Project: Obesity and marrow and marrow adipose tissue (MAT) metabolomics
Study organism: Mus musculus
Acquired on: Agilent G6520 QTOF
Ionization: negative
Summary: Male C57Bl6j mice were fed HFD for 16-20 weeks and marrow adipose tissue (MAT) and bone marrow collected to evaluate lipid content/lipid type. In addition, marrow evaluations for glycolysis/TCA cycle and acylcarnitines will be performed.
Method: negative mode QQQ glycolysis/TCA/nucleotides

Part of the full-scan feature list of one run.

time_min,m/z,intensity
31.91,515.283,1.0e3
31.92,164.838,8.4e2
31.94,177.041,1.0e3
31.97,329.096,1.3e3
31.97,253.022,1.0e3
31.99,275.109,9.6e2
32.01,444.242,8.9e2
32.01,241.219,8.8e2
32.04,128.035,1.0e3
32.04,281.251,9.5e2
32.07,331.106,1.1e3
32.09,290.910,1.3e3
32.09,335.908,1.1e3
32.09,177.045,9.2e2
32.09,317.098,8.7e2
32.12,250.041,9.9e2
32.12,276.055,8.6e2
32.14,444.977,9.5e2
32.14,260.921,8.8e2
32.17,335.905,1.2e3
32.17,255.823,8.4e2
32.17,513.296,7.8e2
32.19,472.245,8.7e2
32.19,326.027,7.9e2
32.21,313.911,1.1e3
32.21,502.256,1.0e3
32.27,290.911,1.0e3
32.27,472.251,9.7e2
32.27,326.023,9.5e2
32.31,330.976,1.6e3
32.32,119.022,1.0e3
32.32,275.106,8.6e2
32.32,331.922,8.2e2
32.34,501.267,1.1e3
32.36,586.348,8.1e2
32.41,356.997,1.5e3
32.42,488.280,1.2e3
32.42,276.934,1.1e3
32.44,297.031,1.2e3
32.45,332.918,1.2e3
